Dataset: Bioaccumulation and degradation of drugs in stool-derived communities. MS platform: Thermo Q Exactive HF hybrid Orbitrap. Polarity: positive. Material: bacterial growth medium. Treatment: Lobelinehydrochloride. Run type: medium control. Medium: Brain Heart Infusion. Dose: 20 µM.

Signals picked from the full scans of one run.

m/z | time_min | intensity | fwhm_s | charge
152.0706 | 2.63 | 8.4e5 | 2 | -
403.2188 | 2.63 | 6.9e5 | 9 | -
513.3031 | 2.63 | 6.4e5 | 2 | -
435.2715 | 2.63 | 5.9e5 | 4 | -
534.2587 | 2.63 | 5.4e5 | 2 | -
314.1347 | 2.63 | 4.9e5 | 2 | -
272.1354 | 2.63 | 4.1e5 | 2 | -
376.1538 | 2.63 | 4.1e5 | 3 | -
148.0605 | 2.63 | 4.0e5 | 3 | -
848.9286 | 2.63 | 4.0e5 | 2 | -
213.0871 | 2.63 | 3.5e5 | 2 | -
499.2882 | 2.63 | 3.4e5 | 2 | -
472.2768 | 2.63 | 3.2e5 | 5 | -
303.1453 | 2.64 | 4.0e6 | 2 | -
277.0853 | 2.64 | 3.7e6 | 2 | -
279.1374 | 2.64 | 3.5e6 | 2 | -
578.2853 | 2.64 | 2.4e6 | 2 | 1
312.1111 | 2.64 | 2.2e6 | 4 | -
280.0905 | 2.64 | 1.4e6 | 2 | -
518.2456 | 2.64 | 8.8e5 | 2 | -
265.1219 | 2.64 | 7.2e5 | 2 | -
342.1551 | 2.64 | 6.2e5 | 2 | -
321.1853 | 2.64 | 6.0e5 | 4 | -
600.2678 | 2.64 | 5.8e5 | 2 | -
280.1294 | 2.64 | 5.8e5 | 2 | -
484.3246 | 2.64 | 5.3e5 | 7 | -
329.1455 | 2.64 | 5.0e5 | 6 | -
626.8695 | 2.64 | 4.9e5 | 2 | -
228.0980 | 2.64 | 4.8e5 | 3 | -
171.1128 | 2.64 | 4.6e5 | 4 | -
351.1650 | 2.64 | 4.3e5 | 6 | -
382.2451 | 2.64 | 4.1e5 | 4 | -
444.2091 | 2.64 | 3.9e5 | 2 | -
355.1610 | 2.64 | 3.9e5 | 2 | -
352.1519 | 2.64 | 3.9e5 | 2 | -
289.1872 | 2.64 | 3.6e5 | 3 | -
883.4909 | 2.64 | 3.1e5 | 3 | -
436.2167 | 2.65 | 2.2e6 | 6 | -
337.6791 | 2.65 | 2.1e6 | 2 | 2
504.2461 | 2.65 | 1.7e6 | 3 | 1
171.0765 | 2.65 | 8.0e5 | 3 | -
393.2496 | 2.65 | 7.4e5 | 2 | -
341.1822 | 2.65 | 7.0e5 | 2 | -
241.0819 | 2.65 | 5.1e5 | 2 | -
535.2511 | 2.65 | 4.4e5 | 2 | -
507.2124 | 2.65 | 3.9e5 | 2 | -
74.9282 | 2.65 | 3.7e5 | 3 | -
220.1311 | 2.65 | 3.2e5 | 4 | -
687.4034 | 2.65 | 3.2e5 | 2 | -
276.1555 | 2.65 | 4.0e6 | 5 | 1
237.0904 | 2.65 | 3.4e6 | 2 | -
366.2136 | 2.65 | 3.1e6 | 3 | -
282.1425 | 2.65 | 2.5e6 | 6 | -
329.1820 | 2.65 | 1.5e6 | 6 | -
194.1652 | 2.65 | 1.3e6 | 3 | -
447.2274 | 2.65 | 9.5e5 | 3 | 1
433.1933 | 2.65 | 7.8e5 | 2 | -
74.9268 | 2.65 | 7.6e5 | 3 | -
519.3141 | 2.65 | 6.8e5 | 2 | -
147.0764 | 2.65 | 6.4e5 | 4 | -
182.9852 | 2.65 | 6.3e5 | 14 | -
474.2559 | 2.65 | 6.3e5 | 5 | -
340.1981 | 2.65 | 6.3e5 | 2 | -
400.1979 | 2.65 | 6.0e5 | 2 | -
65.0394 | 2.65 | 5.5e5 | 3 | -
211.1053 | 2.65 | 5.4e5 | 2 | -
466.2071 | 2.65 | 5.4e5 | 4 | -
114.1028 | 2.65 | 4.9e5 | 3 | -
272.1718 | 2.65 | 4.8e5 | 2 | -
385.0737 | 2.65 | 4.5e5 | 2 | -
65.0405 | 2.65 | 4.1e5 | 3 | -
315.1552 | 2.65 | 4.1e5 | 8 | -
126.0915 | 2.65 | 3.9e5 | 2 | -
320.1243 | 2.65 | 3.9e5 | 2 | -
110.0603 | 2.65 | 3.8e5 | 5 | -
591.3357 | 2.65 | 3.7e5 | 5 | -
712.3073 | 2.65 | 3.6e5 | 2 | -
440.2505 | 2.66 | 4.4e6 | 3 | 1
239.1026 | 2.66 | 4.1e6 | 3 | -
130.0864 | 2.66 | 2.7e6 | 2 | -
112.0759 | 2.66 | 2.2e6 | 2 | -
158.0812 | 2.66 | 1.7e6 | 2 | -
528.2656 | 2.66 | 1.7e6 | 2 | 1
347.1563 | 2.66 | 1.6e6 | 2 | -
559.3202 | 2.66 | 1.5e6 | 2 | -
391.2301 | 2.66 | 1.3e6 | 2 | -
84.0812 | 2.66 | 1.3e6 | 4 | -
130.0500 | 2.66 | 1.3e6 | 6 | -
198.0735 | 2.66 | 1.2e6 | 2 | -
310.1673 | 2.66 | 1.1e6 | 4 | 2
104.5817 | 2.66 | 1.0e6 | 2 | -
254.1863 | 2.66 | 9.6e5 | 2 | -
259.1289 | 2.66 | 7.5e5 | 10 | -
216.0980 | 2.66 | 6.6e5 | 2 | -
300.1667 | 2.66 | 6.4e5 | 3 | -
318.1296 | 2.66 | 4.4e5 | 2 | -
251.2230 | 2.66 | 4.4e5 | 2 | -
547.2512 | 2.66 | 4.2e5 | 2 | -
177.0887 | 2.66 | 4.1e5 | 2 | -
107.0611 | 2.66 | 4.0e5 | 2 | -
571.3096 | 2.66 | 3.6e5 | 4 | -
168.5850 | 2.66 | 3.5e5 | 2 | -
331.1976 | 2.66 | 4.3e6 | 2 | 1
619.3276 | 2.66 | 2.1e6 | 4 | 1
264.1013 | 2.66 | 2.0e6 | 2 | -
133.0739 | 2.66 | 1.9e6 | 2 | -
458.2613 | 2.66 | 1.4e6 | 4 | -
350.1379 | 2.66 | 1.4e6 | 2 | -
374.1381 | 2.66 | 1.2e6 | 2 | -
239.1502 | 2.66 | 9.8e5 | 3 | -
445.2293 | 2.66 | 9.3e5 | 3 | -
852.4967 | 2.66 | 8.4e5 | 2 | -
254.1113 | 2.66 | 7.1e5 | 2 | -
334.1973 | 2.66 | 7.0e5 | 2 | -
114.0664 | 2.66 | 6.4e5 | 5 | -
500.2716 | 2.66 | 6.0e5 | 3 | -
227.1011 | 2.66 | 5.7e5 | 3 | -
190.1074 | 2.66 | 5.6e5 | 8 | -
255.1452 | 2.66 | 5.0e5 | 2 | -
350.1744 | 2.66 | 4.9e5 | 2 | -
215.1026 | 2.66 | 4.8e5 | 5 | -
797.4464 | 2.66 | 4.4e5 | 2 | -
615.3336 | 2.66 | 3.7e5 | 4 | -
149.0598 | 2.66 | 3.5e5 | 12 | -
107.0632 | 2.66 | 3.3e5 | 2 | -
198.0873 | 2.67 | 4.1e6 | 2 | 1
359.2654 | 2.67 | 4.0e6 | 3 | 1
465.2822 | 2.67 | 1.9e6 | 3 | -
91.0523 | 2.67 | 1.4e6 | 2 | -
128.0707 | 2.67 | 1.2e6 | 4 | -
400.2189 | 2.67 | 1.2e6 | 6 | -
266.1863 | 2.67 | 1.1e6 | 2 | -
464.2141 | 2.67 | 9.3e5 | 2 | -
531.2778 | 2.67 | 8.6e5 | 2 | -
773.4310 | 2.67 | 8.5e5 | 2 | -
342.2138 | 2.67 | 8.2e5 | 2 | -
340.1497 | 2.67 | 8.2e5 | 4 | -
201.1235 | 2.67 | 8.0e5 | 7 | -
687.3551 | 2.67 | 6.8e5 | 2 | -
433.2295 | 2.67 | 6.6e5 | 4 | -
388.2073 | 2.67 | 6.4e5 | 2 | -
590.3026 | 2.67 | 6.3e5 | 2 | -
407.2653 | 2.67 | 6.0e5 | 3 | -
423.2347 | 2.67 | 6.0e5 | 2 | -
131.0816 | 2.67 | 5.5e5 | 3 | -
444.3181 | 2.67 | 5.4e5 | 4 | -
249.1339 | 2.67 | 4.8e5 | 4 | -
86.0443 | 2.67 | 4.7e5 | 2 | -
235.1189 | 2.67 | 4.6e5 | 11 | -
252.1806 | 2.67 | 3.7e5 | 2 | -
543.3142 | 2.67 | 3.7e5 | 4 | -
61.7816 | 2.67 | 3.7e5 | 4 | -
86.0459 | 2.67 | 3.5e5 | 2 | -
244.1293 | 2.68 | 4.3e6 | 4 | 1
373.2810 | 2.68 | 3.1e6 | 4 | -
527.2464 | 2.68 | 2.7e6 | 2 | 1
279.1009 | 2.68 | 2.7e6 | 2 | -
281.1132 | 2.68 | 2.3e6 | 3 | 1
90.0592 | 2.68 | 2.2e6 | 3 | -
366.1637 | 2.68 | 1.9e6 | 2 | -
562.2540 | 2.68 | 1.8e6 | 2 | 1
401.2032 | 2.68 | 1.6e6 | 3 | -
195.1128 | 2.68 | 9.4e5 | 2 | -
314.1710 | 2.68 | 9.1e5 | 3 | -
488.2718 | 2.68 | 9.0e5 | 3 | 1
325.1488 | 2.68 | 8.3e5 | 4 | -
133.0609 | 2.68 | 8.3e5 | 3 | -
164.0918 | 2.68 | 8.2e5 | 4 | -
275.1237 | 2.68 | 7.6e5 | 2 | -
90.0619 | 2.68 | 6.9e5 | 2 | -
412.1828 | 2.68 | 5.6e5 | 2 | -
129.0548 | 2.68 | 4.9e5 | 3 | -
511.2885 | 2.68 | 4.4e5 | 2 | -
498.3401 | 2.68 | 4.2e5 | 3 | -
308.1274 | 2.68 | 4.2e5 | 4 | -
381.2134 | 2.68 | 4.1e5 | 2 | -
549.2280 | 2.68 | 4.0e5 | 2 | -
767.3568 | 2.68 | 3.8e5 | 2 | -
306.1660 | 2.69 | 4.0e6 | 4 | 1
157.0608 | 2.69 | 1.5e6 | 3 | -
262.1286 | 2.69 | 1.4e6 | 4 | -
546.2769 | 2.69 | 1.3e6 | 2 | -
388.1349 | 2.69 | 1.2e6 | 2 | -
589.3191 | 2.69 | 6.9e5 | 2 | -
242.1137 | 2.69 | 4.1e5 | 2 | -
233.1497 | 2.69 | 1.8e6 | 3 | -
576.2864 | 2.69 | 1.5e6 | 4 | 1
268.1267 | 2.69 | 1.5e6 | 3 | -
382.2450 | 2.69 | 7.7e5 | 2 | -
491.2827 | 2.69 | 6.4e5 | 2 | -
499.2875 | 2.69 | 5.9e5 | 5 | -
459.2449 | 2.69 | 5.3e5 | 2 | -
61.5356 | 2.69 | 5.2e5 | 3 | -
273.1446 | 2.69 | 4.7e5 | 11 | -
61.5365 | 2.69 | 4.1e5 | 3 | -
210.0432 | 2.69 | 4.0e5 | 3 | -
372.1879 | 2.69 | 3.8e5 | 3 | -
563.3035 | 2.69 | 3.7e5 | 3 | -
437.2030 | 2.70 | 4.3e6 | 3 | 1
497.2720 | 2.70 | 3.9e6 | 2 | 1
